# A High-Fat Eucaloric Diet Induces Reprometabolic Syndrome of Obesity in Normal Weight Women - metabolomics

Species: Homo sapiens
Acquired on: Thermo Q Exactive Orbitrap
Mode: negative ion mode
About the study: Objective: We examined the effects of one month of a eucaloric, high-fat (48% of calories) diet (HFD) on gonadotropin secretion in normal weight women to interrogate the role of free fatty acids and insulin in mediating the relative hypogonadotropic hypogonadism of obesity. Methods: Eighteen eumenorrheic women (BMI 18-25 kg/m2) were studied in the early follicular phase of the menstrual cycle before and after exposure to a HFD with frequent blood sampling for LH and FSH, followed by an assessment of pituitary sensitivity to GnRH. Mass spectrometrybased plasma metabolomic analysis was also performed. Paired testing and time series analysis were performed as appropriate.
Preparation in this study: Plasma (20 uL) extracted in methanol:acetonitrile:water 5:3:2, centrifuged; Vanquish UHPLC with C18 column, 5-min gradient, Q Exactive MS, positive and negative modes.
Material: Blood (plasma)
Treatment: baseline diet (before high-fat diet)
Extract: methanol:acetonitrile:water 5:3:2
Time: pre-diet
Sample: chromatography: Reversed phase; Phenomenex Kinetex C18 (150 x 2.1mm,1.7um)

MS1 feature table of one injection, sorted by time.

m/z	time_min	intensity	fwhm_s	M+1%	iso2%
243.124	1.76	2.8e4	3	-	-
196.072	1.76	2.6e4	3	-	-
217.073	1.76	2.0e4	2	-	-
207.051	1.76	1.9e4	4	-	-
171.047	1.76	2.6e5	4	17	-
383.154	1.76	1.5e5	1	-	-
141.127	1.76	1.0e5	1	-	-
87.019	1.76	8.2e4	28	-	-
183.102	1.76	4.3e4	5	-	-
117.066	1.76	3.4e4	8	-	-
209.118	1.76	3.2e4	2	-	-
84.021	1.76	2.7e4	9	-	-
207.942	1.76	2.3e4	6	-	-
112.014	1.76	2.2e4	8	-	-
261.153	1.77	1.0e5	2	-	-
235.064	1.77	6.3e4	3	-	-
232.979	1.77	4.0e4	9	-	-
123.979	1.77	3.8e4	8	-	-
229.054	1.77	3.2e5	2	-	-
115.919	1.77	2.6e5	9	-	-
413.201	1.77	1.3e5	2	-	-
98.035	1.77	1.2e5	7	-	-
96.976	1.77	1.1e5	10	-	-
93.008	1.77	9.9e4	7	-	-
263.129	1.77	8.7e4	3	-	-
104.024	1.77	7.9e4	7	-	-
272.884	1.77	7.4e4	6	-	-
237.062	1.77	6.0e4	3	-	-
94.028	1.77	5.7e4	10	-	-
567.318	1.77	4.8e4	4	-	-
113.071	1.77	4.7e4	5	-	-
151.061	1.77	4.4e4	8	-	-
174.886	1.77	3.9e4	7	-	-
169.123	1.77	3.5e4	3	-	-
137.891	1.77	2.7e4	2	-	-
262.927	1.77	2.7e4	7	-	-
129.091	1.78	3.7e5	7	8	-
144.922	1.78	3.4e5	7	-	-
186.055	1.78	3.3e5	2	-	-
298.943	1.78	2.7e5	1	-	-
163.062	1.78	2.2e5	8	-	-
95.979	1.78	1.9e5	9	-	-
138.909	1.78	1.8e5	7	-	-
154.946	1.78	1.6e5	11	-	-
176.983	1.78	1.4e5	10	-	-
142.065	1.78	1.3e5	1	-	-
100.984	1.78	1.2e5	9	-	-
184.949	1.78	1.2e5	7	-	-
275.169	1.78	1.1e5	2	-	-
174.954	1.78	1.0e5	11	-	-
604.316	1.78	9.7e4	1	80	-
299.063	1.78	8.7e4	3	-	-
240.160	1.78	7.4e4	2	-	-
125.071	1.78	7.2e4	6	-	-
111.055	1.78	6.8e4	10	-	-
253.057	1.78	6.3e4	3	-	-
319.195	1.78	5.1e4	1	-	-
201.113	1.78	5.1e4	3	-	-
254.961	1.78	5.0e4	7	-	-
211.134	1.78	5.0e4	4	-	-
235.046	1.78	4.5e4	3	-	-
183.138	1.78	3.9e4	3	-	-
126.055	1.78	3.8e4	7	-	-
197.118	1.78	3.8e4	4	-	-
137.054	1.78	3.8e4	7	-	-
192.077	1.78	3.5e4	3	-	-
253.145	1.78	3.5e4	5	-	-
283.155	1.78	3.3e4	3	-	-
188.939	1.78	2.9e4	3	-	-
214.073	1.78	2.8e4	2	-	-
98.938	1.78	2.7e4	2	-	-
259.155	1.78	2.5e4	3	-	-
199.133	1.79	2.9e5	4	13	-
155.143	1.79	1.6e5	2	-	-
206.897	1.79	1.5e5	6	-	-
240.945	1.79	1.5e5	10	-	-
256.847	1.79	1.1e5	9	-	-
167.019	1.79	9.6e4	4	-	-
190.954	1.79	9.4e4	8	-	-
244.908	1.79	7.9e4	1	-	-
283.192	1.79	7.9e4	3	-	-
512.269	1.79	6.6e4	2	-	-
230.955	1.79	5.4e4	10	-	-
301.078	1.79	4.0e4	4	-	-
269.176	1.79	3.8e4	2	-	-
299.187	1.79	3.3e4	4	-	-
192.082	1.79	2.8e4	2	-	-
158.126	1.79	2.5e4	3	-	-
76.968	1.79	2.6e5	5	-	-
213.025	1.79	1.5e5	3	-	-
218.950	1.79	1.3e5	11	-	-
227.041	1.79	1.1e5	2	-	-
145.101	1.79	5.9e4	1	-	-
156.954	1.79	5.5e4	7	-	-
152.938	1.79	5.2e4	9	-	-
197.154	1.79	4.3e4	3	-	-
145.923	1.79	4.2e4	5	-	-
150.961	1.79	4.0e4	6	-	-
313.078	1.79	2.9e4	2	-	-
279.127	1.79	2.8e4	3	-	-
98.043	1.79	2.6e4	6	-	-
89.023	1.80	3.8e5	21	-	-
397.206	1.80	2.3e5	2	20	-
165.091	1.80	2.1e5	3	-	-
156.920	1.80	1.8e5	7	-	-
173.957	1.80	1.5e5	10	-	-
595.290	1.80	1.4e5	2	-	-
215.165	1.80	1.3e5	2	-	-
362.970	1.80	1.3e5	1	-	-
282.208	1.80	1.3e5	2	-	-
218.963	1.80	1.3e5	16	-	-
289.184	1.80	9.6e4	2	-	-
159.084	1.80	9.6e4	3	-	-
194.940	1.80	8.4e4	8	-	-
148.039	1.80	6.9e4	1	-	-
297.141	1.80	6.9e4	1	-	-
318.980	1.80	5.5e4	1	-	-
347.226	1.80	5.3e4	2	-	-
507.223	1.80	4.8e4	2	-	-
164.964	1.80	4.7e4	9	-	-
257.176	1.80	4.6e4	4	-	-
125.054	1.80	4.5e4	5	-	-
131.070	1.80	4.2e4	8	-	-
385.206	1.80	4.2e4	3	-	-
178.962	1.80	4.0e4	7	-	-
271.192	1.80	3.6e4	2	-	-
147.055	1.80	2.6e4	4	-	-
213.149	1.80	2.1e5	3	-	-
221.085	1.80	1.6e5	4	-	-
399.222	1.80	1.4e5	2	-	-
227.165	1.80	1.4e5	4	-	-
269.132	1.80	1.4e5	1	-	-
235.101	1.80	1.1e5	4	-	-
169.159	1.80	1.1e5	3	-	-
249.153	1.80	6.7e4	1	-	-
196.901	1.80	6.1e4	11	-	-
255.073	1.80	4.2e4	2	-	-
301.121	1.80	3.2e4	2	-	-
200.910	1.80	3.2e4	3	-	-
325.202	1.80	3.1e4	2	-	-
136.990	1.80	2.4e4	3	-	-
395.190	1.81	5.5e4	1	-	-
197.190	1.81	5.0e4	2	-	-
219.088	1.81	4.6e4	5	-	-
211.170	1.81	4.0e4	3	-	-
145.032	1.81	3.8e4	6	-	-
117.045	1.81	3.6e4	6	-	-
448.307	1.81	3.4e5	2	34	-
447.135	1.81	1.8e5	2	21	-
412.967	1.81	1.6e5	2	-	-
229.181	1.81	1.1e5	2	-	-
303.200	1.81	6.5e4	2	-	-
191.093	1.81	5.1e4	5	-	-
431.229	1.81	4.9e4	2	-	-
180.077	1.81	3.9e4	7	-	-
174.078	1.81	3.3e4	2	-	-
285.207	1.81	3.1e4	2	-	-
183.066	1.81	3.0e4	4	-	-
216.853	1.82	2.4e5	11	-	-
171.138	1.82	2.3e5	3	-	-
338.660	1.82	1.2e5	2	-	-
680.342	1.82	8.0e4	6	-	-
678.327	1.82	5.2e4	2	-	-
624.316	1.83	3.0e5	2	30	-
87.044	1.83	1.2e5	27	-	-
495.274	1.83	7.9e4	3	-	-
348.001	1.83	7.8e4	10	-	-
193.090	1.83	5.1e4	5	-	-
481.281	1.83	4.4e4	1	-	-
197.082	1.83	4.0e4	3	-	-
201.149	1.83	2.9e5	3	17	-
241.057	1.83	1.4e5	3	-	-
287.063	1.83	1.1e5	2	-	-
158.938	1.83	8.9e4	8	-	-
134.956	1.83	6.8e4	3	-	-
277.034	1.83	6.0e4	4	-	-
163.967	1.83	5.7e4	11	-	-
576.295	1.83	5.2e4	1	-	-
455.248	1.83	4.7e4	2	-	-
158.986	1.83	4.2e4	2	-	-
579.294	1.83	3.7e4	1	-	-
135.970	1.84	3.7e5	12	-	-
157.068	1.84	3.2e5	5	18	-
353.032	1.84	2.8e5	4	-	-
195.905	1.84	2.1e5	7	-	-
177.094	1.84	1.8e5	3	-	-
72.008	1.84	1.6e5	27	-	-
343.995	1.84	1.2e5	14	-	-
161.063	1.84	1.1e5	5	-	-
237.116	1.84	8.6e4	4	-	-
255.196	1.84	7.3e4	4	-	-
217.853	1.84	6.1e4	7	-	-
118.917	1.84	5.7e4	4	-	-
297.083	1.84	4.4e4	2	-	-
108.044	1.84	4.3e4	7	-	-
115.002	1.84	3.9e4	3	-	-
108.995	1.84	3.8e4	4	-	-
125.060	1.84	3.7e4	4	-	-
223.101	1.84	3.0e5	4	-	-
434.991	1.84	2.5e5	3	31	-
